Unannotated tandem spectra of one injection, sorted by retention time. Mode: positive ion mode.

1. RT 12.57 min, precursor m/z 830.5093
m/z 60.0817: 3
m/z 71.0739: 2
m/z 86.0972: 22
m/z 125.0003: 10
m/z 146.9821: 6
m/z 184.0738: 100
m/z 185.0772: 3
m/z 647.5012: 2
m/z 771.4935: 2

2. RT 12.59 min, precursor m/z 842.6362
m/z 60.0817: 3
m/z 86.0972: 16
m/z 125.0003: 8
m/z 184.0739: 100
m/z 185.0773: 3
m/z 784.5868: 16
m/z 785.5902: 5

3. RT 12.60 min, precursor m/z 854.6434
m/z 60.0817: 3
m/z 86.0972: 22
m/z 125.0003: 10
m/z 146.9820: 8
m/z 184.0739: 100
m/z 185.0775: 4
m/z 796.5860: 4

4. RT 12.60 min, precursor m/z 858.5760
m/z 60.0817: 4
m/z 86.0972: 20
m/z 125.0003: 11
m/z 184.0739: 100
m/z 185.0775: 6
m/z 544.3419: 3
m/z 858.5748: 4

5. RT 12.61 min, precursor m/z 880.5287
m/z 71.0737: 2
m/z 86.0972: 19
m/z 125.0003: 12
m/z 184.0739: 100
m/z 185.0775: 6
m/z 880.5287: 5

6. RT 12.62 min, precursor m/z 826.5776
m/z 60.0817: 3
m/z 86.0972: 18
m/z 125.0003: 10
m/z 184.0739: 100
m/z 185.0775: 10
m/z 186.0785: 2
m/z 767.5811: 6
m/z 768.5798: 4
m/z 826.5772: 4

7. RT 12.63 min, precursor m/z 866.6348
m/z 60.0817: 3
m/z 86.0972: 16
m/z 125.0003: 9
m/z 184.0739: 100
m/z 185.0774: 3
m/z 808.5860: 16
m/z 809.5885: 6

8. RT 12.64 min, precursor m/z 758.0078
m/z 60.0817: 3
m/z 86.0972: 18
m/z 125.0003: 10
m/z 184.0738: 100

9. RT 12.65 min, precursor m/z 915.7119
m/z 86.0972: 21
m/z 125.0004: 11
m/z 146.9818: 3
m/z 184.0739: 100
m/z 185.0771: 4
m/z 780.5523: 3
m/z 784.5862: 17
m/z 785.5876: 6

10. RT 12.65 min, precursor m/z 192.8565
m/z 65.0392: 2
m/z 91.9308: 4
m/z 107.9603: 11
m/z 119.0496: 3
m/z 122.0322: 4
m/z 133.0647: 4
m/z 135.0446: 3
m/z 149.0238: 36
m/z 150.0272: 100
m/z 151.0286: 20

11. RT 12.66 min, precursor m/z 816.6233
m/z 60.0817: 3
m/z 86.0972: 16
m/z 125.0004: 8
m/z 184.0739: 100
m/z 185.0778: 3
m/z 361.2745: 4
m/z 758.5715: 17
m/z 759.5741: 5

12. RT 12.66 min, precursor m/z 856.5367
m/z 60.0817: 4
m/z 86.0972: 21
m/z 125.0003: 11
m/z 146.9822: 3
m/z 184.0739: 100
m/z 185.0775: 6
m/z 856.5365: 5

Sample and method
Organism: Homo sapiens
Mass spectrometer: Q-Exactive
Study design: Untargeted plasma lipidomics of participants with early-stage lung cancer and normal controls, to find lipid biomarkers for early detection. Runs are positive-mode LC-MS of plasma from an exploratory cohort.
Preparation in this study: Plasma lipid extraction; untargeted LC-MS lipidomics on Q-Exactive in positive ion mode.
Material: plasma
Clinical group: normal control
Method: positive mode LC-MS, Q-Exactive
Data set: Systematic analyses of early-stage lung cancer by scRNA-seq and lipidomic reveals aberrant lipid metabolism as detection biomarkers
